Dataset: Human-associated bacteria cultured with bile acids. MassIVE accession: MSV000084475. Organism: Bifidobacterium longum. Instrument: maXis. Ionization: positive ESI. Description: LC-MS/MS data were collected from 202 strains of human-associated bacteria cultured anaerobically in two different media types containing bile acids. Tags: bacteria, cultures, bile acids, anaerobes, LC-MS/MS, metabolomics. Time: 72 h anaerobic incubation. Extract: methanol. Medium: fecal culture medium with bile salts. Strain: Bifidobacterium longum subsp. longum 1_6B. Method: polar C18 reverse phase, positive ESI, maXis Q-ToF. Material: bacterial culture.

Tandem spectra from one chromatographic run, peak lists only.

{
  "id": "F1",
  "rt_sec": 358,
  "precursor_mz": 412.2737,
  "Mz": [357.2790, 358.2831, 395.2278, 175.1478, 161.1306, 147.1167, 215.1787, 195.1393, 247.1708, 201.1622, 221.1520, 181.1201, 275.1987, 149.1301, 229.1946, 396.2307, 339.2724, 91.0532, 101.0583, 249.1864, 145.1033, 163.1466],
  "abundance": [100, 23, 16, 10, 9, 9, 8, 7, 7, 6, 6, 6, 6, 5, 5, 5, 5, 4, 4, 4, 4, 4]
}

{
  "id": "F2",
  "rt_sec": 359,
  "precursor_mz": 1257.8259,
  "Mz": [473.2411, 475.2380, 474.2442, 865.5284, 476.2424, 866.5362],
  "abundance": [100, 34, 27, 7, 6, 5]
}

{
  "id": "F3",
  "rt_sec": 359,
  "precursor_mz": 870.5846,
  "Mz": [478.2926, 337.2750, 479.3003, 460.2787, 338.2764, 475.2339, 461.2835, 263.2372, 306.2773, 216.0648, 476.2923, 417.2362],
  "abundance": [100, 93, 30, 27, 20, 13, 10, 9, 7, 6, 5, 5]
}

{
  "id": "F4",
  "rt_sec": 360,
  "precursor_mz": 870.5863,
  "Mz": [337.2757, 478.2945, 460.2803, 338.2768, 479.2967, 461.2888, 263.2379, 216.0656, 475.2353, 417.2367, 306.2798, 480.2969, 95.0852],
  "abundance": [100, 59, 20, 18, 13, 12, 10, 9, 8, 7, 7, 5, 4]
}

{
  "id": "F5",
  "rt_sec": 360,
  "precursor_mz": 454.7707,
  "Mz": [415.2822, 357.2787, 416.2871, 433.2912, 431.2487, 358.2807, 359.2884, 161.1337, 357.2395, 417.2954, 337.2005, 449.2644, 229.2034, 163.1336, 434.2999, 422.2829, 216.1823, 453.0625, 432.2496],
  "abundance": [100, 37, 29, 20, 11, 10, 7, 6, 6, 6, 5, 5, 5, 5, 5, 4, 4, 4, 4]
}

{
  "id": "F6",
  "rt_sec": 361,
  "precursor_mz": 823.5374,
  "Mz": [823.5358, 449.2592, 431.2694, 627.8912, 467.2663, 437.1924, 707.3159, 432.2586, 437.2714, 357.2799, 429.1930, 619.8994, 714.7682, 450.2654, 415.2658, 609.8721, 821.0229, 567.5551, 618.8862, 659.3877, 747.2277, 805.5377],
  "abundance": [100, 21, 19, 18, 12, 10, 8, 7, 7, 6, 5, 5, 5, 5, 5, 5, 5, 5, 4, 4, 4, 4]
}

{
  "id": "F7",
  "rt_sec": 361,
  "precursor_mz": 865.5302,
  "Mz": [473.2412, 475.7902, 337.2759, 475.2382, 478.2902, 474.2503, 437.2649, 823.5320, 357.2833, 476.2976, 306.2775, 449.2622, 280.1454, 358.2880, 460.2837, 216.0761, 845.5995, 476.2382, 80.9420, 503.2618, 82.9433, 279.8260],
  "abundance": [100, 58, 47, 43, 32, 32, 29, 20, 18, 13, 11, 10, 9, 9, 8, 8, 7, 7, 7, 7, 7, 6]
}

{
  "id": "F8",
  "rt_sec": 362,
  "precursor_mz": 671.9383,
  "Mz": [475.7940, 476.2966, 280.1480, 289.1499, 104.1076, 520.3442, 476.7961, 357.2763, 521.3444, 449.2481, 431.2510, 477.2983, 467.2630, 415.2875, 473.1954, 450.2653, 626.2747, 277.1444, 277.1177, 466.7849, 414.2481, 542.3114],
  "abundance": [100, 41, 40, 29, 25, 19, 13, 11, 11, 10, 10, 10, 9, 9, 9, 8, 8, 7, 6, 6, 6, 6]
}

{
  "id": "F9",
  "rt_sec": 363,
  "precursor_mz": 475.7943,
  "Mz": [289.1528, 184.0739, 337.2734, 431.2473, 80.9477, 449.2570, 280.1499, 240.1012, 413.2385, 337.2038, 473.1984, 467.2632, 319.1911, 415.2797, 252.1375, 86.0939, 355.2184, 104.1082, 437.2635, 109.0998, 135.1145, 450.2623],
  "abundance": [100, 96, 94, 93, 85, 78, 73, 60, 55, 45, 31, 31, 30, 29, 29, 24, 24, 24, 23, 20, 19, 17]
}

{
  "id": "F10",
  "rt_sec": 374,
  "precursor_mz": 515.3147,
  "Mz": [459.2486, 104.1069, 460.2545, 313.2742, 146.9838, 86.0974],
  "abundance": [100, 51, 17, 16, 7, 5]
}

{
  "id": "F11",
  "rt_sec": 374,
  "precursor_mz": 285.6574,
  "Mz": [116.9712, 104.1075, 154.9495, 243.8719, 236.9813, 272.9847, 198.2235, 250.9991, 210.8881, 95.0872, 210.9694, 220.9802, 243.1440, 211.9337, 230.2525, 125.0954, 165.9201, 105.0674, 279.0264, 282.9955, 173.0201, 132.9854],
  "abundance": [100, 96, 76, 71, 64, 64, 61, 60, 59, 58, 55, 53, 53, 52, 52, 51, 46, 39, 39, 37, 36, 35]
}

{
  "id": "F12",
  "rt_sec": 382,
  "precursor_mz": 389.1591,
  "Mz": [247.0444, 229.0337, 91.0540, 211.0255, 323.0761, 287.0592, 305.0664, 288.0466, 324.0733, 307.0680, 213.0191, 245.0235, 269.0511, 306.0685, 172.9979, 94.0316, 248.0462, 235.0558, 107.0835, 154.0394, 201.0043, 165.1255],
  "abundance": [100, 82, 61, 58, 51, 40, 38, 18, 14, 13, 13, 13, 12, 11, 10, 9, 9, 9, 8, 8, 8, 8]
}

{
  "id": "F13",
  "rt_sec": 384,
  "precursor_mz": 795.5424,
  "Mz": [795.5359, 184.0794, 334.8178, 632.2874, 645.0033, 325.1149, 530.7644, 156.9891, 285.9928, 238.9263, 613.5773, 220.8654, 144.9586, 674.6896, 302.1760, 431.2792, 441.3079, 418.7666, 201.0164, 343.1504, 724.8520, 476.8159],
  "abundance": [100, 13, 13, 11, 10, 9, 9, 8, 8, 8, 8, 8, 8, 8, 8, 8, 8, 8, 7, 7, 7, 7]
}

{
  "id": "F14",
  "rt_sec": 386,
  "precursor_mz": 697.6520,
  "Mz": [360.3217, 184.0781, 361.3301, 321.2427, 495.2320, 261.1716, 136.9186, 157.0815, 385.1797, 586.9910, 303.0560, 351.2546, 664.2734, 679.4240, 135.1178, 359.1279, 636.9899, 651.9634, 680.6945, 316.1207, 264.2586, 561.2192],
  "abundance": [100, 34, 21, 15, 13, 11, 11, 11, 11, 11, 10, 10, 10, 10, 10, 10, 10, 10, 10, 10, 10, 10]
}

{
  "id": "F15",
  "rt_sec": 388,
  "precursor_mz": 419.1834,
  "Mz": [419.1834, 321.1396, 360.3236, 146.9786, 285.1088, 286.2250, 226.9542, 186.0157, 361.3259, 157.0590, 283.0501, 362.2838, 119.0846, 131.9547, 409.2721, 299.8995, 286.1066, 291.0847, 344.7980, 373.3371, 332.8008, 394.3097],
  "abundance": [100, 22, 9, 8, 8, 7, 7, 7, 6, 6, 5, 5, 5, 5, 5, 4, 4, 4, 4, 4, 4, 4]
}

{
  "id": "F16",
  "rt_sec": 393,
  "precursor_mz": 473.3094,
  "Mz": [473.3098, 415.2984, 471.4091, 227.2011, 369.1128, 88.0767, 145.0325, 171.1160, 177.0088, 248.9897, 268.1165, 401.1704, 177.1614, 209.0753, 279.1166, 453.3177, 227.0707, 338.1939, 365.0302, 226.9471, 369.1538, 413.2721],
  "abundance": [100, 37, 20, 17, 17, 14, 14, 14, 13, 12, 12, 11, 11, 10, 10, 9, 9, 9, 9, 8, 8, 8]
}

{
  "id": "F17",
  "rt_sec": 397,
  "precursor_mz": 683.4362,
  "Mz": [683.4370, 104.1067, 247.1378, 345.2374, 459.2619, 664.7125, 546.3534, 426.1644, 530.1024, 619.3073, 90.9776, 111.1159, 486.9027, 286.8377, 216.9171, 199.1805, 312.3207, 246.0361, 356.0658, 681.3349, 505.1370, 207.0993],
  "abundance": [100, 17, 15, 14, 13, 13, 12, 12, 12, 12, 11, 11, 11, 11, 11, 10, 10, 10, 10, 9, 9, 9]
}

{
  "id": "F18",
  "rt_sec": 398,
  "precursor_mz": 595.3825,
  "Mz": [595.3810, 352.8644, 145.0574, 140.0646, 319.2202, 334.8185, 471.1151, 539.3223, 309.1463, 346.2409, 115.0351, 331.1671, 355.9932, 193.1180, 583.6114, 96.0506, 307.1468, 404.9889, 507.2355, 253.1476, 438.2098, 433.1858],
  "abundance": [100, 12, 9, 8, 8, 8, 8, 8, 7, 7, 7, 7, 7, 6, 6, 6, 6, 6, 6, 6, 5, 5]
}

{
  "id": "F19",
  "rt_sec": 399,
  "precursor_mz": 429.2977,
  "Mz": [429.3025, 210.0836, 188.0700, 90.9778, 185.8958, 405.2537, 109.0960, 384.2796, 393.1064, 287.1416, 413.3127, 86.9884, 173.0999, 243.0939, 225.0778, 325.1915, 426.3461, 427.1924, 427.3245, 135.0291, 156.0234, 227.0538],
  "abundance": [100, 13, 11, 10, 10, 9, 9, 9, 9, 8, 8, 7, 7, 7, 7, 7, 7, 6, 6, 6, 6, 6]
}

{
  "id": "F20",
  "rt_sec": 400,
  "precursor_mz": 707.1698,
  "Mz": [184.0737, 707.1660, 185.0778, 429.2992, 124.9997, 357.0769, 428.9861, 664.9968, 399.9855, 372.2972, 186.0800, 101.0595, 240.0538, 376.2879, 189.1648, 375.9171, 104.1029, 184.9793, 457.7663],
  "abundance": [100, 53, 20, 11, 6, 6, 6, 6, 5, 5, 5, 5, 5, 5, 4, 4, 4, 4, 4]
}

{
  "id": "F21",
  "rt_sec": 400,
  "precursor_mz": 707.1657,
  "Mz": [184.0733, 707.1723, 185.0777, 342.2087, 132.9892, 224.0637, 213.1810, 237.0105, 475.2069, 523.9781, 355.0787, 602.1099, 115.0790, 208.0265, 599.9377, 224.9073, 225.0610, 343.2228, 694.1896, 254.8756, 177.1471, 297.0780],
  "abundance": [100, 96, 22, 7, 7, 6, 5, 5, 5, 5, 5, 5, 5, 5, 4, 4, 4, 4, 4, 4, 4, 4]
}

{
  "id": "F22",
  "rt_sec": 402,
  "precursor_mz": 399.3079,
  "Mz": [399.3076, 209.0126, 159.0554, 310.7909, 381.3159, 373.9902, 131.0066, 97.1031, 149.9875, 81.0750, 118.9368, 207.0223, 159.0239, 261.1097, 133.9712, 168.9978, 357.1812, 128.9548, 153.9854, 163.9144, 359.1243, 397.3271],
  "abundance": [100, 17, 12, 12, 12, 12, 11, 11, 10, 10, 10, 10, 10, 9, 9, 9, 9, 9, 9, 9, 9, 8]
}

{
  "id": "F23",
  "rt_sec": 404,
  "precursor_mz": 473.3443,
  "Mz": [473.3442, 289.0912, 161.0453, 109.1025, 292.9318, 184.9216, 437.2763, 337.2582, 130.9973, 211.0586, 80.9462, 187.0331, 119.0210, 238.0751, 307.1124, 137.0802, 150.9776, 205.0049, 121.0642, 186.9056, 287.1958, 113.0602],
  "abundance": [100, 12, 9, 8, 8, 8, 8, 7, 7, 7, 7, 6, 6, 6, 6, 6, 6, 6, 6, 6, 6, 6]
}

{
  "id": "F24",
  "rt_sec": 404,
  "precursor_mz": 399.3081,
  "Mz": [184.8923, 126.9748, 117.9609, 397.2840, 237.1548, 115.9628, 299.1449, 148.0448, 148.0620, 113.0953, 355.9419, 345.2375, 249.0457, 327.7933, 116.9623, 388.2145, 341.2582, 144.9957, 175.0327, 176.1169, 165.1182, 204.0154],
  "abundance": [100, 53, 52, 48, 43, 41, 38, 35, 34, 33, 33, 31, 30, 30, 28, 28, 28, 27, 27, 26, 26, 26]
}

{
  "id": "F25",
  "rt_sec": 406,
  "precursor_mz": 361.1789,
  "Mz": [90.9771, 133.0662, 184.8910, 80.9470, 241.1547, 134.0697, 97.1024, 79.0534, 91.0516, 118.9775, 116.9718, 162.0284, 158.9639, 184.0733, 249.1112, 254.2868, 109.0681, 219.8723, 358.3660, 135.0786, 140.9863, 216.1545],
  "abundance": [100, 45, 21, 18, 8, 8, 8, 8, 7, 7, 7, 7, 6, 6, 6, 6, 6, 6, 6, 5, 5, 5]
}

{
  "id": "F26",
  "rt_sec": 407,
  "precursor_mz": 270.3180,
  "Mz": [186.2205, 102.1260, 176.9151, 230.1376, 107.0843, 227.0886, 117.0664, 242.2499, 166.0971, 195.0085, 140.9838, 146.9931, 184.2025, 227.2601, 238.9392],
  "abundance": [100, 35, 17, 17, 16, 15, 14, 13, 13, 13, 12, 11, 11, 9, 9]
}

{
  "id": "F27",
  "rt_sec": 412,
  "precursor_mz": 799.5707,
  "Mz": [355.2642, 184.0740, 356.2687, 373.2755, 337.2538, 727.5303, 185.0766, 709.5287, 124.9996, 199.1508, 745.5430, 319.2371],
  "abundance": [100, 79, 17, 15, 13, 11, 5, 5, 4, 4, 4, 4]
}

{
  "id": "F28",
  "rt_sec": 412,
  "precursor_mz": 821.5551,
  "Mz": [184.0735, 821.5535, 185.0745, 104.1065],
  "abundance": [100, 83, 4, 4]
}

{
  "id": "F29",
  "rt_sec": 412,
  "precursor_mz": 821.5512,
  "Mz": [821.5544, 184.0744, 766.5711, 86.0944, 643.5914, 124.9980, 186.0786, 642.5717, 185.0792, 133.0826, 801.6909, 818.6842],
  "abundance": [100, 98, 9, 9, 8, 6, 6, 6, 6, 5, 4, 4]
}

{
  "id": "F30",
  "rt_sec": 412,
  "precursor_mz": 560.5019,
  "Mz": [560.5016, 226.9548, 199.1023, 523.1831, 256.2421, 210.0885, 505.1389, 449.3496, 80.9459, 184.8855, 305.2096, 419.2733, 229.0612, 308.8906, 448.0386, 284.2920, 82.9415, 123.0417, 311.2935, 338.0721, 231.0227, 121.0978],
  "abundance": [100, 13, 9, 9, 8, 7, 7, 7, 7, 7, 6, 6, 6, 6, 6, 6, 6, 6, 6, 6, 6, 6]
}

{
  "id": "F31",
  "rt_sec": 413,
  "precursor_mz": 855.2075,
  "Mz": [855.2084, 670.6078, 184.0727, 853.6985, 299.0630, 794.6052, 851.6631, 356.0609, 281.0536, 327.1459, 853.5940, 355.0700, 540.1911, 184.8937, 135.0463, 671.5873, 688.0936, 725.5641, 838.5505, 842.5740, 795.6276, 330.3977],
  "abundance": [100, 33, 29, 21, 17, 16, 16, 16, 14, 13, 12, 12, 11, 11, 10, 10, 10, 10, 10, 10, 9, 9]
}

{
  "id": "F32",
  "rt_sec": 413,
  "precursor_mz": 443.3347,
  "Mz": [443.3386, 413.2352, 296.9935, 132.1013, 235.0878, 340.2794, 80.9493, 141.0885, 341.2874, 185.0814, 217.1041, 287.2434, 344.0932, 282.2812, 374.2965, 179.0658, 156.9464, 199.0760, 441.3138, 383.1746, 163.0527, 372.1748],
  "abundance": [100, 8, 8, 7, 7, 7, 6, 6, 6, 6, 6, 5, 5, 5, 5, 5, 5, 5, 5, 5, 4, 4]
}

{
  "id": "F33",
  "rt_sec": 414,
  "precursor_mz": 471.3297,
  "Mz": [471.3277, 404.3135, 431.2977, 363.2762, 166.0799, 315.1565, 181.0730, 97.0664, 169.0372, 299.1928, 327.0703, 194.0896, 240.1522, 240.2315, 420.3156, 187.1137, 401.7915, 454.8921, 184.2094, 300.2377, 83.0576, 85.0652],
  "abundance": [100, 20, 20, 17, 17, 17, 15, 14, 14, 14, 12, 12, 12, 12, 11, 10, 10, 10, 10, 10, 10, 10]
}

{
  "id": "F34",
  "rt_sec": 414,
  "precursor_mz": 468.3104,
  "Mz": [363.2735, 295.1527, 225.0447, 135.1225, 404.3160, 188.0345, 240.2333, 140.1109, 362.2665, 468.3070, 214.0449, 292.1817, 328.2705, 238.0806, 241.2334, 128.9526, 430.2956, 169.0846, 371.1921, 426.2676, 124.9945, 277.2184],
  "abundance": [100, 99, 80, 78, 78, 76, 65, 63, 63, 62, 61, 60, 60, 59, 57, 56, 55, 52, 52, 52, 49, 49]
}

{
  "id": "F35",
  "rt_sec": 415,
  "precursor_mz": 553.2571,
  "Mz": [553.2568, 550.6271, 551.6349, 419.1809, 184.8946, 298.3433, 147.0119, 551.3328, 181.9185, 208.1058, 158.9605, 162.9068, 341.1484, 509.3870, 387.0026, 421.1738, 437.2664, 175.0338, 119.0831, 185.0688, 86.0965, 357.9001],
  "abundance": [100, 23, 15, 15, 5, 4, 3, 3, 3, 3, 3, 3, 3, 3, 3, 3, 3, 2, 2, 2, 2, 2]
}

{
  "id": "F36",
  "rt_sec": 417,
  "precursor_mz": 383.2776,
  "Mz": [383.2809, 227.1189, 237.1380, 228.8319, 120.0661, 312.2562, 219.1055, 169.0789, 177.9479, 283.1059, 170.9973, 184.0760, 171.0176, 235.0976, 255.2095, 197.9949, 277.1402, 323.1988, 232.0182, 175.0193, 365.3098, 269.2155],
  "abundance": [100, 16, 13, 12, 12, 12, 11, 11, 10, 10, 10, 10, 10, 10, 9, 8, 8, 8, 7, 7, 7, 7]
}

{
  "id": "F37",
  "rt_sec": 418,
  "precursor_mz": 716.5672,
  "Mz": [264.2684, 184.0746, 265.2722, 518.4900, 282.2788, 536.5083, 520.5054, 252.2729, 283.2794, 537.5194, 506.5014, 698.5503, 124.9972, 266.2737, 247.2462, 456.8315, 514.8959, 254.2512, 311.0070, 207.9587, 237.0226, 542.3342],
  "abundance": [100, 46, 39, 38, 27, 18, 14, 12, 11, 11, 10, 8, 7, 7, 7, 6, 5, 5, 5, 5, 4, 4]
}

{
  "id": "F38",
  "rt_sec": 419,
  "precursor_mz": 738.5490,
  "Mz": [738.5477, 184.0710, 185.0753, 673.5078, 736.4717, 226.9111, 736.5182, 216.0971, 216.9199, 263.1990, 499.3629, 735.5370, 296.2638, 299.1861, 583.8732, 439.3543, 628.3854, 602.3439, 488.3750, 417.6888, 736.7178, 408.7274],
  "abundance": [100, 19, 8, 6, 6, 5, 5, 4, 4, 4, 4, 4, 3, 3, 3, 3, 3, 3, 3, 3, 3, 3]
}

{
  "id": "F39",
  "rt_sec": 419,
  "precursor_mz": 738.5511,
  "Mz": [738.5489, 184.0741, 673.4968, 735.4843, 461.7961, 83.0590, 133.9746, 423.1368, 692.5323, 374.2767, 359.1511, 403.1790, 690.1142, 691.4985, 307.1167, 589.1721, 270.0177, 652.0550, 296.2874, 669.3448, 735.3959, 319.9259],
  "abundance": [100, 23, 8, 7, 7, 7, 5, 5, 5, 5, 4, 4, 4, 4, 4, 4, 4, 4, 4, 4, 4, 4]
}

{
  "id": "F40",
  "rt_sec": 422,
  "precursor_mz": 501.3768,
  "Mz": [501.3793, 184.8906, 158.9593, 240.2401, 360.3376, 160.0386, 90.9748, 85.0658, 123.0418, 252.8763, 269.2453, 207.8967, 285.7173, 80.9509, 156.9852, 280.9175, 381.0793, 253.8719, 197.0808, 83.0853, 103.0157, 260.9006],
  "abundance": [100, 13, 12, 9, 8, 8, 7, 7, 7, 7, 7, 6, 6, 6, 6, 6, 6, 5, 5, 5, 5, 5]
}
